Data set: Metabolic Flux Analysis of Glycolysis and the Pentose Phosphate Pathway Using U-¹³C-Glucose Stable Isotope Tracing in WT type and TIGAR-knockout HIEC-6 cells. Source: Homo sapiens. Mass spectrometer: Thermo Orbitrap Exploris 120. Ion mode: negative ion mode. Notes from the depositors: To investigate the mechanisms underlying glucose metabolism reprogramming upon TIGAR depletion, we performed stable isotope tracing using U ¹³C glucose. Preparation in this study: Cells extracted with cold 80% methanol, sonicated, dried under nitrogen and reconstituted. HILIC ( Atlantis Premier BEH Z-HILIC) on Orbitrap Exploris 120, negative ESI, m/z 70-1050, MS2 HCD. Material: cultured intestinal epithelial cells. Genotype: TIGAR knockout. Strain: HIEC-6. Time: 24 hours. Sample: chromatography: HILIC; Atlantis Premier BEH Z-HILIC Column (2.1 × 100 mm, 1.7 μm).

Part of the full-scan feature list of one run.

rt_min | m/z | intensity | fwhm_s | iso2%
0.02 | 158.9392 | 1.4e6 | 1 | -
0.03 | 154.9474 | 2.2e5 | 1 | -
0.04 | 114.9341 | 4.5e5 | 2 | -
0.06 | 136.8917 | 1.0e6 | 4 | -
0.06 | 146.8634 | 2.7e5 | 2 | -
0.06 | 135.8948 | 3.6e5 | 2 | -
0.07 | 158.9391 | 1.4e6 | 3 | -
0.07 | 114.9493 | 2.5e5 | 6 | -
0.08 | 154.9474 | 2.3e5 | 4 | -
0.09 | 117.9287 | 1.0e6 | 3 | -
0.09 | 141.0169 | 7.5e5 | 2 | -
0.10 | 136.8917 | 9.6e5 | 1 | -
0.10 | 114.9341 | 4.6e5 | 8 | -
0.12 | 136.8917 | 1.0e6 | 1 | -
0.12 | 163.8403 | 8.0e5 | 3 | -
0.12 | 158.9391 | 1.4e6 | 3 | -
0.12 | 135.8948 | 3.6e5 | 4 | -
0.12 | 92.9280 | 2.0e5 | 8 | -
0.14 | 136.8917 | 9.8e5 | 2 | -
0.14 | 118.9269 | 2.9e5 | 6 | -
0.14 | 117.9287 | 1.0e6 | 4 | -
0.15 | 163.8403 | 7.0e5 | 1 | -
0.15 | 135.8948 | 3.4e5 | 2 | -
0.16 | 141.0169 | 7.4e5 | 4 | -
0.17 | 163.8403 | 7.9e5 | 3 | -
0.18 | 168.9894 | 5.2e5 | 9 | -
0.20 | 114.9341 | 4.3e5 | 1 | -
0.20 | 146.8634 | 2.3e5 | 12 | -
0.20 | 136.8917 | 9.5e5 | 3 | -
0.20 | 117.9287 | 9.7e5 | 1 | -
0.20 | 114.9343 | 3.9e5 | 3 | -
0.20 | 135.8948 | 3.7e5 | 5 | -
0.21 | 141.0169 | 7.7e5 | 5 | -
0.21 | 168.9894 | 5.0e5 | 1 | -
0.22 | 117.9287 | 9.7e5 | 3 | -
0.23 | 163.8403 | 7.8e5 | 3 | -
0.23 | 144.8664 | 3.4e5 | 6 | -
0.24 | 158.9394 | 1.2e6 | 1 | -
0.24 | 154.9474 | 2.5e5 | 8 | -
0.27 | 141.0170 | 7.2e5 | 2 | -
0.27 | 114.9341 | 5.0e5 | 3 | -
0.27 | 135.8948 | 3.4e5 | 2 | -
0.27 | 118.9269 | 2.5e5 | 5 | -
0.28 | 168.9894 | 5.0e5 | 4 | -
0.28 | 119.9470 | 3.3e5 | 3 | -
0.28 | 154.9474 | 2.3e5 | 7 | -
0.29 | 146.8634 | 2.3e5 | 1 | -
0.29 | 92.9280 | 2.0e5 | 6 | -
0.31 | 114.9341 | 4.1e5 | 2 | -
0.31 | 119.9470 | 3.0e5 | 2 | -
0.32 | 136.8917 | 1.0e6 | 2 | -
0.33 | 159.9392 | 7.1e5 | 6 | -
0.33 | 142.9249 | 4.9e5 | 17 | -
0.33 | 114.9493 | 4.4e5 | 56 | -
0.34 | 407.2955 | 4.0e5 | 1 | -
0.34 | 661.4392 | 3.5e5 | 2 | -
0.34 | 409.3111 | 3.5e5 | 2 | -
0.34 | 655.4216 | 2.8e5 | 2 | -
0.34 | 117.9287 | 1.6e6 | 3 | -
0.34 | 141.0169 | 8.8e5 | 3 | -
0.34 | 242.1762 | 7.6e5 | 2 | -
0.34 | 443.2475 | 6.3e5 | 2 | -
0.34 | 144.8664 | 5.0e5 | 3 | -
0.34 | 555.2857 | 4.5e5 | 2 | -
0.34 | 146.8634 | 4.3e5 | 4 | -
0.34 | 293.1754 | 3.2e5 | 1 | -
0.34 | 191.9838 | 3.0e5 | 90 | -
0.34 | 165.0409 | 3.0e5 | 2 | -
0.34 | 192.8563 | 2.5e5 | 3 | -
0.34 | 407.2475 | 2.3e5 | 2 | -
0.34 | 433.1404 | 2.3e5 | 2 | -
0.34 | 417.3222 | 2.0e6 | 2 | -
0.34 | 163.8403 | 1.5e6 | 2 | -
0.34 | 848.5348 | 1.4e6 | 2 | 12
0.34 | 160.9359 | 1.3e6 | 2 | -
0.34 | 573.2079 | 1.1e6 | 2 | -
0.34 | 388.1554 | 1.0e6 | 2 | -
0.34 | 135.8948 | 1.0e6 | 5 | 40
0.34 | 871.5218 | 6.7e5 | 3 | -
0.34 | 483.2224 | 6.4e5 | 2 | -
0.34 | 860.5347 | 6.2e5 | 2 | -
0.34 | 343.1703 | 5.0e5 | 2 | -
0.34 | 167.8344 | 4.9e5 | 2 | -
0.34 | 190.8593 | 4.2e5 | 5 | -
0.34 | 132.9002 | 4.0e5 | 6 | -
0.34 | 91.0221 | 3.9e5 | 2 | -
0.34 | 186.1135 | 3.8e5 | 2 | -
0.34 | 73.0295 | 3.7e5 | 66 | -
0.34 | 157.1234 | 3.6e5 | 4 | -
0.34 | 390.2398 | 2.6e5 | 3 | -
0.34 | 602.1537 | 2.4e5 | 1 | -
0.35 | 457.2263 | 2.1e6 | 2 | 17
0.35 | 389.2909 | 1.3e6 | 2 | -
0.35 | 455.1912 | 1.2e6 | 2 | -
0.35 | 301.1661 | 9.0e5 | 2 | -
0.35 | 434.2659 | 8.0e5 | 3 | -
0.35 | 277.1661 | 7.9e5 | 2 | -
0.35 | 205.1598 | 7.8e5 | 2 | -
0.35 | 841.5026 | 6.3e5 | 3 | -
0.35 | 410.2215 | 6.1e5 | 2 | 35
0.35 | 839.4866 | 5.0e5 | 3 | -
0.35 | 381.2473 | 3.9e5 | 2 | -
0.35 | 454.1951 | 3.5e5 | 2 | -
0.35 | 341.1791 | 2.5e5 | 2 | -
0.35 | 421.2265 | 2.3e5 | 2 | -
0.35 | 482.2263 | 2.0e5 | 1 | -
0.35 | 844.5213 | 1.9e5 | 2 | -
0.35 | 176.8953 | 1.9e5 | 1 | -
0.35 | 250.1449 | 7.5e5 | 2 | -
0.35 | 114.9341 | 7.1e5 | 3 | -
0.35 | 233.1547 | 4.9e5 | 2 | -
0.35 | 118.9269 | 4.5e5 | 5 | -
0.35 | 965.4266 | 4.1e5 | 1 | -
0.35 | 353.2156 | 4.1e5 | 2 | -
0.35 | 161.9136 | 4.0e5 | 15 | -
0.35 | 321.2108 | 3.6e5 | 1 | -
0.35 | 99.9258 | 3.5e5 | 20 | -
0.35 | 793.5020 | 3.1e5 | 2 | -
0.35 | 475.2618 | 2.8e5 | 2 | -
0.35 | 825.5381 | 2.8e5 | 2 | -
0.35 | 433.2148 | 2.2e5 | 2 | -
0.35 | 919.4430 | 2.1e5 | 1 | -
0.35 | 539.1183 | 2.0e5 | 1 | -
0.35 | 236.9770 | 1.9e5 | 1 | -
0.36 | 819.5184 | 1.5e6 | 3 | 20
0.36 | 311.2955 | 1.1e6 | 2 | -
0.36 | 337.3113 | 6.6e5 | 2 | -
0.36 | 365.3424 | 5.7e5 | 3 | -
0.36 | 413.1970 | 5.0e5 | 2 | -
0.36 | 817.5024 | 3.9e5 | 3 | -
0.36 | 367.2313 | 3.9e5 | 2 | -
0.36 | 513.1220 | 3.1e5 | 2 | -
0.36 | 700.4363 | 2.5e5 | 2 | -
0.36 | 714.4521 | 2.3e5 | 2 | -
0.36 | 791.4871 | 2.2e5 | 4 | -
0.36 | 449.1739 | 2.2e5 | 2 | -
0.36 | 658.5167 | 2.0e6 | 2 | -
0.36 | 224.0280 | 9.2e5 | 4 | -
0.36 | 211.1340 | 7.4e5 | 3 | -
0.36 | 613.5413 | 5.9e5 | 2 | -
0.36 | 460.2238 | 5.3e5 | 2 | -
0.36 | 331.2642 | 4.3e5 | 2 | -
0.36 | 337.2055 | 3.8e5 | 2 | -
0.36 | 383.1894 | 3.8e5 | 2 | -
0.36 | 297.2799 | 3.7e5 | 3 | -
0.36 | 297.0471 | 3.6e5 | 4 | -
0.36 | 167.1441 | 2.7e5 | 1 | -
0.36 | 120.0316 | 2.6e5 | 4 | -
0.36 | 355.2641 | 2.4e5 | 2 | -
0.37 | 630.4851 | 1.8e6 | 2 | -
0.37 | 309.2800 | 1.2e6 | 2 | 16
0.37 | 307.2643 | 8.4e5 | 2 | 30
0.37 | 697.4689 | 7.5e5 | 2 | -
0.37 | 363.2517 | 7.0e5 | 3 | -
0.37 | 465.2890 | 6.2e5 | 2 | -
0.37 | 656.5004 | 4.5e5 | 2 | -
0.37 | 850.5964 | 4.4e5 | 3 | -
0.37 | 381.2315 | 3.3e5 | 2 | -
0.37 | 843.5176 | 3.3e5 | 4 | -
0.37 | 297.3023 | 2.9e5 | 2 | -
0.37 | 381.2409 | 2.8e5 | 2 | -
0.37 | 589.5176 | 2.8e5 | 1 | -
0.37 | 295.3047 | 2.8e5 | 1 | -
0.37 | 373.0451 | 2.6e5 | 5 | -
0.37 | 641.5725 | 2.6e5 | 2 | -
0.37 | 297.3111 | 2.1e5 | 1 | -
0.37 | 606.7249 | 2.0e5 | 5 | -
0.37 | 866.5922 | 1.4e6 | 4 | -
0.37 | 239.0597 | 1.3e6 | 5 | -
0.37 | 669.4373 | 9.4e5 | 2 | -
0.37 | 395.2438 | 7.9e5 | 2 | -
0.37 | 295.2642 | 5.6e5 | 3 | -
0.37 | 289.0871 | 5.4e5 | 2 | -
0.37 | 891.5938 | 4.0e5 | 3 | -
0.37 | 848.6207 | 4.0e5 | 6 | -
0.37 | 852.6113 | 3.7e5 | 3 | -
0.37 | 194.0822 | 3.2e5 | 1 | -
0.37 | 895.6181 | 3.1e5 | 2 | -
0.37 | 240.0593 | 2.1e5 | 2 | -
0.37 | 295.2957 | 2.1e5 | 4 | -
0.37 | 467.3045 | 1.9e5 | 2 | -
0.38 | 450.3589 | 1.0e6 | 3 | -
0.38 | 309.1743 | 9.6e5 | 2 | -
0.38 | 843.5877 | 6.9e5 | 3 | -
0.38 | 432.1924 | 5.9e5 | 4 | -
0.38 | 353.2003 | 5.6e5 | 3 | -
0.38 | 893.6036 | 5.3e5 | 2 | -
0.38 | 561.4865 | 4.2e5 | 2 | -
0.38 | 646.5779 | 4.1e5 | 1 | -
0.38 | 892.6054 | 4.0e5 | 4 | -
0.38 | 585.5099 | 3.6e5 | 3 | -
0.38 | 70.8164 | 3.3e5 | 2 | -
0.38 | 179.1077 | 2.9e5 | 2 | -
0.38 | 183.0119 | 2.4e5 | 3 | -
0.38 | 441.2528 | 2.2e5 | 2 | -
0.38 | 822.5295 | 2.2e5 | 5 | -
0.38 | 463.2105 | 2.1e5 | 3 | -
0.38 | 201.0710 | 1.2e6 | 4 | -
0.38 | 869.6023 | 9.2e5 | 4 | -
0.38 | 341.2697 | 9.1e5 | 3 | -
